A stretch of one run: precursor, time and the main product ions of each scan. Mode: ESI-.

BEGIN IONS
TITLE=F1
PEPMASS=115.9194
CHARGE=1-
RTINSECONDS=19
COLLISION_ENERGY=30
89.013 100
65.013 55
73.028 45
99.924 23
68.994 15
90.008 12
88.039 11
99.007 8
71.049 7
98.023 7
95.118 5
90.863 5
END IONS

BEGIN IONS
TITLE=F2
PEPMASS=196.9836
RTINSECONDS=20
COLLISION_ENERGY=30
196.983 100
162.838 65
130.991 33
160.841 26
103.975 8
112.984 6
61.987 2
126.904 2
68.994 2
END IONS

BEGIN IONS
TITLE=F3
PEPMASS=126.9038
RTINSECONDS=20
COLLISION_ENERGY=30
126.904 100
82.028 1
END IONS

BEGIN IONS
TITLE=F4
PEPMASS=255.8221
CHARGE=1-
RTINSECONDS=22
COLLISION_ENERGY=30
219.845 100
126.903 3
220.845 3
214.992 2
217.850 2
END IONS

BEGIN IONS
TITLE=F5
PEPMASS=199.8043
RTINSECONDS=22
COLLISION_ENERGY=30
199.804 100
162.838 80
164.835 64
57.974 9
99.958 7
143.098 6
161.995 6
99.925 5
70.002 5
END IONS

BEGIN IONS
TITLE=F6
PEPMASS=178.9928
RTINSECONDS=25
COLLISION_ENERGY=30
130.991 100
178.993 53
161.044 8
87.007 7
59.012 7
84.989 6
89.023 5
163.039 5
92.995 4
71.012 4
150.954 4
158.986 3
131.996 3
119.049 3
135.044 3
101.023 2
122.035 2
161.056 2
101.085 2
END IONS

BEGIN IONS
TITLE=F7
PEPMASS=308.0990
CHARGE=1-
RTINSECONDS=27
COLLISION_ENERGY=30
87.007 100
104.953 19
170.045 16
124.006 13
102.956 11
146.045 10
92.927 10
112.984 9
98.060 8
128.034 6
104.034 5
181.965 4
119.034 4
100.039 3
101.023 3
94.924 2
145.060 2
89.023 2
145.097 2
END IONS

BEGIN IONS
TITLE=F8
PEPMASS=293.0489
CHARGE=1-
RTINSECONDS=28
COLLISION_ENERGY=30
112.984 100
68.994 25
92.927 16
89.023 14
124.006 11
146.045 11
157.011 8
168.027 2
225.986 2
END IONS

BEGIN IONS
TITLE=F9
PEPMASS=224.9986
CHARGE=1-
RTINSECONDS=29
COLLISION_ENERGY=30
112.984 100
131.011 86
68.994 24
89.023 19
168.027 7
92.927 2
END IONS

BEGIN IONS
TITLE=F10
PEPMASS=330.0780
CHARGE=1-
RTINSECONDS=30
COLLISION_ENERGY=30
112.984 100
68.994 27
92.927 5
124.006 4
94.924 3
END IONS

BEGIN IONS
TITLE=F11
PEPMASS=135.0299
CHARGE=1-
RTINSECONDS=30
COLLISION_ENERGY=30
135.030 100
92.024 43
75.007 3
93.027 1
65.013 1
END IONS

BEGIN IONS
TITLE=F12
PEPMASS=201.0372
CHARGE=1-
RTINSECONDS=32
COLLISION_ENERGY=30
89.023 100
90.026 3
END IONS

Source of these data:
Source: Homo sapiens
Mass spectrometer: Thermo LTQ XL
Method: reversed phase C18 UPLC, LTQ XL
Material: lung tissue
This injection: chromatography: Reversed phase; ACQUITY UPLC BEH C18 (50 x 2.1mm,1.7um)
Study: Tissue Lipidomic Profiling for Detection of Non-Small Cell Lung Cancer
